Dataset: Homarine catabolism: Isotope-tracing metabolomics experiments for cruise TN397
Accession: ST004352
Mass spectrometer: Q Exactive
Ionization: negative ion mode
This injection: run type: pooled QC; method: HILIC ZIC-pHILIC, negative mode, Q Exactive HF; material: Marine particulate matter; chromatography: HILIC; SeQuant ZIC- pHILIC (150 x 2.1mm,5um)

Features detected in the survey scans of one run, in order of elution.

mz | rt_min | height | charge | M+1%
140.985 | 6.39 | 6.5e4 | - | -
68.024 | 6.41 | 7.4e4 | - | -
228.089 | 6.41 | 3.7e4 | - | -
88.987 | 6.42 | 3.8e4 | - | -
336.080 | 6.44 | 7.6e4 | - | -
96.019 | 6.44 | 5.0e4 | - | -
80.024 | 6.45 | 1.0e5 | - | -
120.019 | 6.45 | 7.4e4 | - | -
121.059 | 6.45 | 7.1e4 | - | -
83.043 | 6.45 | 5.9e4 | - | -
147.030 | 6.45 | 4.1e4 | - | -
147.056 | 6.45 | 4.1e4 | - | -
79.956 | 6.47 | 3.9e5 | - | -
106.980 | 6.47 | 2.7e5 | - | -
125.990 | 6.47 | 1.6e5 | - | -
122.975 | 6.48 | 6.7e4 | - | -
103.039 | 6.48 | 6.4e4 | - | -
93.020 | 6.48 | 6.3e4 | - | -
211.912 | 6.48 | 6.1e4 | - | -
105.982 | 6.48 | 5.9e4 | - | -
125.063 | 6.48 | 5.7e4 | - | -
94.931 | 6.48 | 5.1e4 | - | -
176.082 | 6.48 | 3.9e4 | - | -
115.075 | 6.50 | 2.8e5 | - | -
101.060 | 6.50 | 2.5e5 | - | -
159.029 | 6.50 | 1.6e5 | - | -
213.073 | 6.50 | 9.5e4 | - | -
142.040 | 6.50 | 6.2e4 | - | -
122.035 | 6.51 | 3.3e5 | - | -
61.027 | 6.51 | 1.1e5 | - | -
123.019 | 6.51 | 6.7e4 | - | -
110.024 | 6.51 | 6.3e4 | - | -
157.011 | 6.51 | 6.2e4 | - | -
100.003 | 6.51 | 6.2e4 | - | -
187.073 | 6.51 | 5.9e4 | - | -
99.055 | 6.51 | 5.2e4 | - | -
117.045 | 6.51 | 5.1e4 | - | -
221.155 | 6.51 | 4.1e4 | - | -
336.328 | 6.53 | 5.7e4 | - | -
101.035 | 6.53 | 5.4e4 | - | -
116.933 | 6.53 | 4.9e4 | - | -
61.001 | 6.54 | 3.5e5 | - | -
337.906 | 6.54 | 4.9e4 | - | -
129.055 | 6.54 | 4.9e4 | - | -
306.058 | 6.56 | 8.5e4 | - | -
248.767 | 6.56 | 6.6e4 | - | -
249.178 | 6.56 | 5.7e4 | - | -
82.960 | 6.57 | 5.9e4 | - | -
129.018 | 6.59 | 3.7e4 | - | -
150.016 | 6.61 | 7.0e4 | - | -
372.105 | 6.61 | 4.9e4 | - | -
80.011 | 6.61 | 4.4e4 | - | -
111.019 | 6.62 | 3.8e5 | - | -
243.062 | 6.62 | 2.8e5 | - | -
369.061 | 6.62 | 2.4e5 | - | -
238.128 | 6.62 | 6.8e4 | - | -
228.070 | 6.62 | 4.0e4 | - | -
249.183 | 6.64 | 4.0e4 | - | -
115.005 | 6.65 | 4.7e4 | - | -
124.079 | 6.65 | 4.4e4 | - | -
339.123 | 6.65 | 4.2e4 | - | -
302.001 | 6.68 | 5.4e4 | - | -
204.088 | 6.70 | 5.2e4 | - | -
146.054 | 6.70 | 4.8e4 | - | -
222.970 | 6.70 | 4.3e4 | - | -
122.035 | 6.71 | 3.2e5 | - | -
89.013 | 6.71 | 1.6e5 | - | -
173.046 | 6.71 | 8.2e4 | - | -
138.030 | 6.71 | 5.9e4 | - | -
121.059 | 6.71 | 4.7e4 | - | -
123.030 | 6.71 | 4.0e4 | - | -
93.020 | 6.71 | 3.8e4 | - | -
90.009 | 6.73 | 3.2e5 | - | -
190.073 | 6.73 | 1.2e5 | - | -
117.019 | 6.73 | 1.1e5 | - | -
79.029 | 6.73 | 1.0e5 | - | -
152.046 | 6.73 | 1.0e5 | - | -
73.016 | 6.73 | 8.5e4 | - | -
171.138 | 6.73 | 6.3e4 | - | -
134.059 | 6.73 | 5.8e4 | - | -
164.082 | 6.73 | 5.7e4 | - | -
142.040 | 6.73 | 5.7e4 | - | -
61.043 | 6.73 | 5.4e4 | - | -
101.034 | 6.73 | 5.4e4 | - | -
94.004 | 6.73 | 4.7e4 | - | -
61.010 | 6.74 | 4.5e4 | - | -
131.090 | 6.77 | 5.2e4 | - | -
78.966 | 6.80 | 6.9e4 | - | -
293.176 | 6.80 | 4.6e4 | - | -
337.906 | 6.80 | 3.7e4 | - | -
139.016 | 6.82 | 3.5e5 | - | -
148.043 | 6.82 | 1.1e5 | - | -
116.034 | 6.82 | 4.7e4 | - | -
155.001 | 6.83 | 5.6e4 | - | -
129.018 | 6.83 | 4.7e4 | - | -
109.005 | 6.85 | 6.7e4 | - | -
119.034 | 6.85 | 6.4e4 | - | -
138.030 | 6.85 | 6.3e4 | - | -
157.011 | 6.85 | 5.3e4 | - | -
215.009 | 6.85 | 5.2e4 | - | -
108.039 | 6.88 | 1.3e5 | - | -
225.089 | 6.88 | 9.9e4 | - | -
112.039 | 6.88 | 8.4e4 | - | -
151.062 | 6.88 | 7.6e4 | - | -
188.057 | 6.88 | 7.3e4 | - | -
139.050 | 6.88 | 6.3e4 | - | -
201.078 | 6.88 | 5.8e4 | - | -
115.050 | 6.88 | 5.2e4 | - | -
115.006 | 6.88 | 3.7e4 | - | -
221.154 | 6.90 | 4.8e4 | - | -
228.070 | 6.90 | 4.7e4 | - | -
133.059 | 6.93 | 8.0e4 | - | -
68.024 | 6.93 | 8.0e4 | - | -
213.088 | 6.93 | 7.0e4 | - | -
164.046 | 6.93 | 6.9e4 | - | -
96.019 | 6.93 | 4.9e4 | - | -
135.030 | 6.94 | 3.7e5 | - | -
76.987 | 6.94 | 3.1e5 | - | -
95.975 | 6.94 | 9.7e4 | - | -
61.027 | 6.94 | 9.6e4 | - | -
184.062 | 6.94 | 8.9e4 | - | -
216.089 | 6.94 | 7.6e4 | - | -
109.005 | 6.94 | 6.2e4 | - | -
150.030 | 6.94 | 5.8e4 | - | -
100.003 | 6.94 | 5.8e4 | - | -
203.093 | 6.94 | 5.1e4 | - | -
336.328 | 6.94 | 4.9e4 | - | -
124.079 | 6.94 | 4.1e4 | - | -
214.078 | 6.96 | 4.9e4 | - | -
116.933 | 6.96 | 4.3e4 | - | -
134.046 | 6.97 | 6.4e4 | - | -
98.035 | 7.02 | 1.1e5 | - | -
183.067 | 7.02 | 8.3e4 | - | -
154.947 | 7.02 | 7.7e4 | - | -
93.020 | 7.02 | 5.9e4 | - | -
210.078 | 7.02 | 5.0e4 | - | -
125.071 | 7.02 | 4.4e4 | - | -
126.030 | 7.02 | 4.0e4 | - | -
84.027 | 7.03 | 7.3e4 | - | -
188.093 | 7.03 | 7.0e4 | - | -
112.014 | 7.03 | 5.8e4 | - | -
101.034 | 7.03 | 5.4e4 | - | -
79.029 | 7.03 | 5.2e4 | - | -
165.077 | 7.05 | 8.7e4 | - | -
188.057 | 7.05 | 4.7e4 | - | -
196.062 | 7.05 | 4.4e4 | - | -
61.002 | 7.08 | 3.2e5 | - | -
148.062 | 7.08 | 8.6e4 | - | -
84.044 | 7.08 | 6.3e4 | - | -
123.019 | 7.08 | 6.2e4 | - | -
142.040 | 7.08 | 5.6e4 | - | -
298.957 | 7.09 | 1.5e5 | - | -
225.089 | 7.09 | 9.6e4 | - | -
115.029 | 7.09 | 6.3e4 | - | -
213.089 | 7.09 | 5.3e4 | - | -
116.034 | 7.11 | 4.0e4 | - | -
96.044 | 7.11 | 4.0e4 | - | -
76.003 | 7.12 | 1.2e5 | - | -
117.019 | 7.12 | 6.8e4 | - | -
143.035 | 7.12 | 5.6e4 | - | -
137.046 | 7.12 | 5.0e4 | - | -
93.028 | 7.12 | 4.2e4 | - | -
162.041 | 7.14 | 2.4e5 | - | -
116.024 | 7.15 | 1.3e5 | - | -
85.040 | 7.17 | 7.1e4 | - | -
156.056 | 7.17 | 6.2e4 | - | -
127.050 | 7.17 | 5.9e4 | - | -
80.024 | 7.17 | 4.4e4 | - | -
146.045 | 7.18 | 8.0e4 | - | -
119.035 | 7.18 | 5.1e4 | - | -
116.933 | 7.18 | 4.8e4 | - | -
172.957 | 7.20 | 2.1e5 | - | -
146.024 | 7.20 | 4.4e4 | - | -
129.055 | 7.22 | 4.7e4 | - | -
103.039 | 7.22 | 4.6e4 | - | -
78.966 | 7.23 | 5.1e4 | - | -
165.019 | 7.25 | 8.2e4 | - | -
61.043 | 7.25 | 6.7e4 | - | -
61.010 | 7.25 | 4.7e4 | - | -
136.947 | 7.26 | 5.2e4 | - | -
117.019 | 7.26 | 4.2e4 | - | -
77.968 | 7.31 | 6.5e4 | - | -
238.128 | 7.31 | 4.8e4 | - | -
198.078 | 7.32 | 1.2e5 | - | -
164.046 | 7.32 | 5.7e4 | - | -
248.766 | 7.32 | 5.5e4 | - | -
157.051 | 7.34 | 2.4e5 | - | -
152.046 | 7.34 | 7.5e4 | - | -
124.033 | 7.34 | 4.0e4 | - | -
122.071 | 7.35 | 4.6e4 | - | -
94.029 | 7.37 | 9.7e4 | - | -
187.062 | 7.37 | 5.6e4 | - | -
98.024 | 7.38 | 1.7e5 | - | -
61.002 | 7.40 | 1.6e5 | - | -
76.003 | 7.40 | 7.1e4 | - | -
95.060 | 7.40 | 6.3e4 | - | -
61.027 | 7.41 | 1.2e5 | - | -
116.034 | 7.41 | 4.8e4 | - | -
222.764 | 7.41 | 4.4e4 | - | -
101.023 | 7.44 | 5.5e4 | - | -
